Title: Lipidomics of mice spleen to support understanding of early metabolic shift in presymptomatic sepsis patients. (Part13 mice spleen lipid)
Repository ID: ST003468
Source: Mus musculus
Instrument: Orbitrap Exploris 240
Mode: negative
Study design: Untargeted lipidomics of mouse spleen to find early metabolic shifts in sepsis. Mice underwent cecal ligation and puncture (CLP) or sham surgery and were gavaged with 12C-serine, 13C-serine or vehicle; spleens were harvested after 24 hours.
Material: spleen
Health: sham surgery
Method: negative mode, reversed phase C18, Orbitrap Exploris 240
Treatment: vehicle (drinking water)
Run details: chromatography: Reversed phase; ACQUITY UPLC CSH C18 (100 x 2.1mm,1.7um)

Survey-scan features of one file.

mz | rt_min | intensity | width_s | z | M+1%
1167.121 | 10.58 | 5.8e5 | 15 | 1 | 64
596.102 | 10.58 | 4.0e5 | 6 | - | -
1137.144 | 10.58 | 1.6e5 | 20 | 1 | 96
1069.217 | 10.59 | 2.3e5 | 16 | - | -
1068.221 | 10.59 | 1.9e5 | 5 | - | -
595.101 | 10.60 | 5.6e5 | 9 | - | -
597.100 | 10.60 | 2.6e5 | 8 | - | -
1028.141 | 10.60 | 1.9e5 | 3 | 1 | 52
840.612 | 10.62 | 4.3e5 | 13 | - | -
641.106 | 10.62 | 1.6e5 | 7 | 1 | 48
1129.111 | 10.63 | 2.5e5 | 22 | - | -
860.540 | 10.63 | 2.3e5 | 8 | - | -
1103.117 | 10.63 | 1.9e5 | 19 | - | -
434.872 | 10.63 | 1.3e5 | 28 | - | -
1142.084 | 10.64 | 4.5e5 | 22 | - | -
1145.083 | 10.64 | 2.3e5 | 23 | 1 | 99
1007.121 | 10.65 | 1.5e5 | 3 | 1 | 76
997.082 | 10.65 | 1.4e5 | 5 | 1 | 60
1160.146 | 10.65 | 1.4e5 | 8 | - | -
1194.158 | 10.65 | 1.3e5 | 7 | - | -
1112.099 | 10.66 | 1.7e5 | 12 | - | -
922.513 | 10.66 | 1.4e5 | 10 | 1 | 60
861.544 | 10.66 | 1.3e5 | 8 | - | -
841.615 | 10.67 | 2.4e5 | 11 | - | -
1011.200 | 10.67 | 1.6e5 | 10 | 1 | 86
965.195 | 10.68 | 5.3e5 | 13 | - | -
288.936 | 10.68 | 2.4e5 | 215 | - | -
893.155 | 10.69 | 5.9e5 | 11 | 1 | 90
875.145 | 10.69 | 2.7e5 | 11 | 1 | 76
803.105 | 10.69 | 1.9e5 | 11 | 1 | 81
1128.110 | 10.69 | 1.3e5 | 5 | - | -
584.526 | 10.70 | 1.7e5 | 10 | 1 | 43
966.195 | 10.71 | 5.0e5 | 12 | 1 | 93
1136.064 | 10.73 | 1.5e5 | 9 | - | -
1148.093 | 10.73 | 1.4e5 | 11 | 1 | 72
1138.063 | 10.76 | 2.1e5 | 9 | 1 | 75
1137.065 | 10.76 | 1.5e5 | 8 | - | -
832.566 | 10.87 | 1.8e5 | 12 | 1 | 53
866.627 | 10.88 | 2.3e5 | 13 | 1 | 59
818.591 | 10.90 | 2.0e5 | 22 | 1 | 48
